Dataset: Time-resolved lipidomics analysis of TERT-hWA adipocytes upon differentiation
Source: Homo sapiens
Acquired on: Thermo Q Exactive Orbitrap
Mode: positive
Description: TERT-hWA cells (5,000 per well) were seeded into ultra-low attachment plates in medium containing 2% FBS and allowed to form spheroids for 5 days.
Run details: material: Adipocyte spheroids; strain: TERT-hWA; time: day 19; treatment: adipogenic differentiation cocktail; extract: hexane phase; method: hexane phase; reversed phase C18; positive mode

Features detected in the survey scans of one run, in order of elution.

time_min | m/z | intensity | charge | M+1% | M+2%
2.79 | 462.1473 | 1.8e4 | - | - | -
2.83 | 436.3639 | 6.0e4 | - | - | -
2.83 | 360.2087 | 1.6e4 | - | - | -
2.88 | 321.2426 | 6.8e4 | - | - | -
2.88 | 412.3425 | 6.5e4 | - | - | -
2.88 | 384.3111 | 5.4e4 | - | - | -
2.88 | 615.4878 | 4.2e4 | - | - | -
2.88 | 258.2431 | 1.6e4 | - | - | -
2.88 | 264.8527 | 1.5e4 | - | - | -
2.88 | 293.2105 | 1.4e4 | - | - | -
2.88 | 416.8652 | 1.4e4 | - | - | -
2.92 | 648.4691 | 8.9e4 | - | - | -
2.92 | 398.2906 | 7.2e4 | - | - | -
2.92 | 426.3226 | 3.6e4 | - | - | -
2.92 | 380.1987 | 1.5e4 | - | - | -
2.92 | 344.2796 | 1.5e4 | - | - | -
2.97 | 510.4009 | 6.1e4 | - | - | -
2.97 | 287.1545 | 3.7e4 | - | - | -
2.97 | 350.2908 | 2.0e4 | - | - | -
2.97 | 301.2934 | 1.4e4 | - | - | -
3.01 | 604.4427 | 1.6e5 | 1 | 36 | -
3.01 | 392.3373 | 9.4e4 | - | - | -
3.01 | 386.2907 | 8.3e4 | - | - | -
3.01 | 571.4615 | 6.2e4 | - | - | -
3.01 | 544.3853 | 6.0e4 | - | - | -
3.01 | 336.2382 | 2.0e4 | - | - | -
3.01 | 565.3540 | 2.0e4 | - | - | -
3.01 | 274.2744 | 1.6e4 | - | - | -
3.06 | 323.2218 | 9.6e4 | - | - | -
3.10 | 298.3471 | 9.6e4 | 1 | 25 | -
3.10 | 500.3591 | 7.8e4 | - | - | -
3.10 | 466.3747 | 7.5e4 | - | - | -
3.10 | 290.1348 | 2.6e4 | - | - | -
3.10 | 472.8270 | 2.1e4 | - | - | -
3.14 | 356.3889 | 5.2e4 | - | - | -
3.14 | 746.5629 | 2.7e4 | - | - | -
3.14 | 445.1208 | 2.2e4 | - | - | -
3.19 | 480.1579 | 1.8e5 | 1 | 45 | 28
3.19 | 463.1313 | 1.5e5 | 1 | 43 | 22
3.19 | 363.3106 | 1.3e5 | - | - | -
